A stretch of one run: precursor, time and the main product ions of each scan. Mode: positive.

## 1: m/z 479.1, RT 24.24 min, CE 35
317.1, 100

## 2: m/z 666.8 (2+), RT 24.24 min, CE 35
593.2, 100; 1023.2, 31; 503.3, 30; 469.2, 29; 847.1, 24; 415.2, 14
1024.3, 12; 775.0, 9; 563.2, 8; 497.1, 8

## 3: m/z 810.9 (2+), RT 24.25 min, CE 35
736.6, 100; 680.1, 67; 666.1, 19; 1164.6, 16; 737.5, 15; 722.7, 15
681.1, 14; 788.7, 13; 1065.5, 11; 1165.5, 11

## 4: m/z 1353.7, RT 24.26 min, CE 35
835.0, 100; 597.6, 95; 1325.0, 73; 615.3, 58; 1043.0, 48; 1310.6, 46
933.3, 45; 1052.3, 42; 762.5, 39; 962.7, 36

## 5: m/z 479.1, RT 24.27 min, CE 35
317.1, 100

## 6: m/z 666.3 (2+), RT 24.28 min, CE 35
593.2, 100; 847.2, 50; 469.2, 39; 503.3, 35; 1023.2, 24; 937.2, 20
775.3, 14; 415.1, 14; 599.4, 10; 584.8, 8

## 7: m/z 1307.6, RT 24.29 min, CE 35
1245.2, 100; 1286.4, 24; 1278.9, 23; 1261.0, 18; 1210.3, 16; 1275.0, 15
1226.8, 15; 1178.7, 12; 1216.9, 12; 1145.8, 11

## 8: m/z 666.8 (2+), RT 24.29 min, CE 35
593.1, 100; 469.3, 37; 503.2, 31; 847.2, 30; 1023.2, 28; 593.8, 22
585.0, 20; 1024.2, 19; 512.3, 18; 554.3, 16

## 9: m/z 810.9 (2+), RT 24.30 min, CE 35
737.1, 100; 680.1, 92; 736.4, 91; 722.7, 36; 788.1, 34; 1164.6, 31
1165.6, 26; 1221.7, 18; 680.9, 16; 666.0, 15

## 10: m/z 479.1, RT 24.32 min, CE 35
317.1, 100; 318.2, 4

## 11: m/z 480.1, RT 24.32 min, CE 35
317.2, 100; 318.1, 16

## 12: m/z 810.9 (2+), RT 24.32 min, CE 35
736.6, 100; 679.9, 39; 680.6, 32; 788.2, 19; 737.6, 19; 722.7, 18
1164.6, 18; 1165.6, 12; 666.6, 10; 665.9, 10

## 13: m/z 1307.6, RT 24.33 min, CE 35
1245.1, 100; 1216.4, 69; 1239.2, 61; 1275.0, 56; 1251.6, 56; 1269.2, 52
1258.6, 46; 737.5, 42; 1203.3, 42; 581.6, 32

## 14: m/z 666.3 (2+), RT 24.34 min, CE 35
592.9, 100; 469.2, 61; 1023.2, 58; 503.3, 56; 512.1, 48; 775.2, 48
937.1, 40; 631.2, 39; 415.4, 33; 379.3, 32

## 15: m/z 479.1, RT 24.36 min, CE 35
317.1, 100; 318.2, 4

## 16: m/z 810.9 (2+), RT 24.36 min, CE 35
736.7, 100; 680.1, 62; 788.1, 20; 722.7, 19; 1164.6, 17; 737.5, 17
666.1, 16; 1065.5, 11; 1165.6, 11; 681.1, 10

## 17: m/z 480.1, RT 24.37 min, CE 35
317.2, 100; 318.1, 11

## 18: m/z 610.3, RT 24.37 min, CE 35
397.3, 100; 448.3, 89; 577.4, 24; 398.3, 24; 449.3, 22; 365.1, 12
436.2, 12; 195.1, 12; 368.3, 9; 578.3, 8

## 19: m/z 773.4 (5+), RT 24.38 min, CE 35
941.9, 100; 930.0, 14; 753.5, 7; 929.3, 6; 938.5, 6; 937.7, 6
923.9, 5; 934.9, 4; 905.4, 3

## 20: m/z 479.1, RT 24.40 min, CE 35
317.2, 100

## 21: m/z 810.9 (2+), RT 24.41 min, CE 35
736.7, 100; 679.8, 36; 680.4, 26; 737.6, 22; 666.1, 22; 1164.6, 15
681.1, 14; 722.4, 12; 1165.6, 11; 723.2, 10

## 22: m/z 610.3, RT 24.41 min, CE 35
397.2, 100; 448.3, 97; 449.3, 28; 398.3, 26; 577.3, 21; 365.3, 16
195.2, 15; 436.4, 15; 368.2, 13; 578.3, 11

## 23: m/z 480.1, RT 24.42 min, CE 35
317.1, 100; 318.1, 15

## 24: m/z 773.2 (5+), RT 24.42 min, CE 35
942.0, 100; 930.1, 12; 929.4, 12; 941.2, 11; 753.5, 8; 938.3, 6
905.2, 4; 923.7, 4; 937.2, 4; 905.9, 3

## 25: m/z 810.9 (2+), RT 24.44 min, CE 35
736.7, 100; 680.6, 42; 679.8, 36; 1164.6, 22; 737.6, 20; 787.9, 14
1165.6, 13; 722.7, 13; 665.9, 12; 793.1, 9

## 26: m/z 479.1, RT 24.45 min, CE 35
317.1, 100; 318.2, 5

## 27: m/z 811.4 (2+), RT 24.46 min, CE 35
736.7, 100; 680.1, 56; 737.6, 23; 1164.6, 20; 681.1, 16; 666.1, 15
722.6, 14; 1165.6, 13; 1221.6, 11; 788.6, 8

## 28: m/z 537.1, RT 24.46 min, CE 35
181.1, 100; 519.0, 79; 321.2, 33; 397.0, 15; 518.0, 11; 339.1, 9
477.1, 8; 415.0, 7; 287.2, 5; 199.3, 4

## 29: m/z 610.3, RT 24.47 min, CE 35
448.3, 100; 397.3, 89; 449.3, 24; 398.3, 23; 577.3, 20; 195.1, 16
436.2, 12; 365.2, 11; 368.4, 10; 396.5, 9

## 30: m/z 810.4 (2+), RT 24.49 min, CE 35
737.1, 100; 680.1, 99; 736.4, 80; 788.1, 29; 1164.6, 29; 1165.6, 19
665.8, 19; 666.6, 15; 1221.6, 14; 680.9, 14

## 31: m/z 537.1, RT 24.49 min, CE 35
181.2, 100; 518.9, 72; 321.1, 27; 397.1, 15; 477.1, 11; 339.1, 8
415.1, 8; 517.6, 6; 287.1, 4

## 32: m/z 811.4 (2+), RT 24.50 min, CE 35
736.6, 100; 680.1, 61; 737.6, 24; 1164.6, 22; 788.2, 22; 722.7, 17
1165.6, 14; 681.2, 11; 666.6, 9; 666.0, 9

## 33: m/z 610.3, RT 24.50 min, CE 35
397.3, 100; 448.3, 85; 577.3, 26; 449.3, 25; 398.3, 21; 195.2, 16
368.1, 13; 365.3, 12; 436.1, 11; 578.4, 9

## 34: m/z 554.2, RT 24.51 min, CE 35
536.7, 100; 518.5, 67; 181.1, 45; 536.0, 25; 519.3, 21; 339.2, 12
321.1, 9; 338.6, 7; 517.7, 6; 415.1, 5

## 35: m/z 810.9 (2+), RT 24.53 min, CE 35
736.6, 100; 680.1, 50; 788.2, 20; 666.2, 19; 1164.6, 18; 737.6, 18
681.1, 15; 1165.6, 10; 723.2, 9; 1065.6, 9

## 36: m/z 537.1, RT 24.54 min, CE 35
181.1, 100; 519.1, 65; 321.1, 26; 518.4, 16; 397.2, 12; 339.0, 12
517.7, 10; 476.9, 10; 414.9, 6; 459.0, 3

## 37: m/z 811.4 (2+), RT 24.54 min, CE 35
736.7, 100; 680.1, 53; 788.1, 20; 1164.6, 16; 737.5, 15; 722.7, 14
666.1, 14; 1165.7, 11; 681.1, 11; 1065.6, 8

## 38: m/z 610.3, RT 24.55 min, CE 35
448.3, 100; 397.3, 92; 398.3, 25; 449.3, 24; 577.3, 22; 195.1, 15
436.2, 15; 365.2, 13; 368.3, 12; 396.5, 8

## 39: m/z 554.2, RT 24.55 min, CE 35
536.7, 100; 518.9, 82; 181.1, 52; 536.1, 24; 321.2, 21; 338.9, 16
517.9, 13; 397.2, 9; 520.0, 3

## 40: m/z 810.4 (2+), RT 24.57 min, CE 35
736.6, 100; 680.1, 55; 666.1, 20; 737.6, 19; 722.6, 19; 1164.6, 15
681.0, 14; 1165.6, 13; 787.9, 12; 1221.7, 9

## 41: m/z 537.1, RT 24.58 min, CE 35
181.1, 100; 519.2, 64; 321.1, 38; 518.4, 27; 339.0, 17; 397.2, 12
289.1, 8; 210.3, 5; 517.3, 5; 415.0, 5

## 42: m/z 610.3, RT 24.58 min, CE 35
397.3, 100; 448.3, 92; 398.3, 26; 577.3, 23; 449.3, 23; 195.1, 16
436.2, 14; 365.2, 13; 368.3, 10; 578.3, 8

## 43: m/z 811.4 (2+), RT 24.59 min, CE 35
736.4, 100; 737.1, 88; 680.1, 81; 1164.6, 34; 666.0, 27; 788.1, 27
722.6, 22; 1165.6, 20; 681.1, 16; 1065.6, 14

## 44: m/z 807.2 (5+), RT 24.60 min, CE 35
984.6, 100; 984.0, 99; 976.1, 59; 971.9, 25; 977.0, 24; 972.7, 23
962.2, 13; 787.6, 13; 980.3, 11; 947.7, 9

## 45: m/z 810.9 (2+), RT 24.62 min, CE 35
680.1, 100; 737.1, 99; 736.4, 97; 1164.6, 30; 722.6, 30; 788.1, 29
666.1, 27; 1165.5, 20; 681.1, 19; 1221.7, 13

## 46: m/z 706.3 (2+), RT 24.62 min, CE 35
991.0, 100; 992.2, 12; 1123.0, 12; 686.3, 6; 557.2, 6; 229.1, 6
829.1, 6; 973.0, 5; 649.1, 5; 534.8, 5

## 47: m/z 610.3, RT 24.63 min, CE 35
448.3, 100; 397.3, 89; 398.3, 25; 449.3, 24; 577.3, 23; 195.1, 16
365.2, 13; 436.1, 12; 368.2, 9; 396.6, 8

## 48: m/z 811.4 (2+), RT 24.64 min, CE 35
736.6, 100; 679.9, 34; 680.6, 33; 788.2, 18; 1164.7, 18; 737.5, 17
722.7, 14; 1165.7, 9; 1221.6, 8; 666.6, 8

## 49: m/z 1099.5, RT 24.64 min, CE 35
793.2, 100; 437.6, 86; 595.3, 71; 937.2, 62; 598.9, 40; 455.2, 38
613.1, 34; 966.5, 24; 631.1, 21; 939.9, 19

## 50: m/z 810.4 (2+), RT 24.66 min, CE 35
680.1, 100; 737.1, 91; 736.3, 86; 1164.6, 30; 666.1, 27; 788.2, 25
681.1, 21; 1165.6, 19; 723.1, 14; 1065.5, 14

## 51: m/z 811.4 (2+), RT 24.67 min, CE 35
736.7, 100; 680.5, 35; 679.8, 24; 737.6, 23; 1164.6, 16; 666.1, 14
722.7, 14; 1165.6, 12; 788.6, 10; 787.9, 9

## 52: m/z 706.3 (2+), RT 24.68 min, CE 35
991.2, 100; 557.3, 29; 992.0, 17; 686.5, 13; 421.0, 11; 615.2, 9
438.4, 9; 376.9, 7; 616.3, 7; 559.2, 7

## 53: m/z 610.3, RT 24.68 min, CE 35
397.2, 100; 448.3, 91; 398.3, 26; 577.3, 24; 449.3, 23; 195.2, 17
436.3, 15; 365.2, 13; 368.3, 12; 236.3, 9

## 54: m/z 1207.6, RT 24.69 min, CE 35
423.3, 100; 581.4, 80; 1044.9, 26; 829.5, 25; 405.2, 24; 788.6, 18
599.3, 17; 1102.1, 17; 1155.2, 15; 425.4, 14

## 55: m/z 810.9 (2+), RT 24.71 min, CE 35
736.6, 100; 680.7, 33; 679.8, 31; 737.6, 20; 1164.6, 17; 666.0, 16
722.6, 14; 1165.6, 10; 1065.6, 9; 788.7, 9

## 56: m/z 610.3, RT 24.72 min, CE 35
448.2, 100; 397.3, 94; 577.4, 25; 449.3, 25; 398.3, 25; 195.2, 22
436.2, 20; 368.2, 13; 396.4, 10; 236.2, 8

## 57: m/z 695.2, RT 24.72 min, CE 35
433.1, 100; 551.1, 20; 245.0, 20; 569.1, 13; 533.1, 9; 443.9, 9
385.1, 9; 371.1, 9; 677.2, 7; 534.3, 7

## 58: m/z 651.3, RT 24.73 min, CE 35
619.3, 100; 494.2, 58; 620.3, 37; 495.3, 20; 436.4, 14; 462.1, 12
480.1, 9; 337.2, 9; 601.1, 6; 583.4, 6

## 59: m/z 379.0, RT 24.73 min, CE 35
310.0, 100; 312.0, 30; 311.0, 14

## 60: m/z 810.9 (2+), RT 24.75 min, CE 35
736.6, 100; 680.1, 61; 737.4, 21; 1164.6, 19; 788.1, 18; 666.1, 17
1165.6, 13; 793.2, 9; 723.2, 9; 1065.5, 9

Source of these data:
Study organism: Glycine max
Acquired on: LTQ-FT (Thermo Fisher Scientific)
Run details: tissue: green seed; cultivar: Tanbakuro; organism: Glycine max
Title: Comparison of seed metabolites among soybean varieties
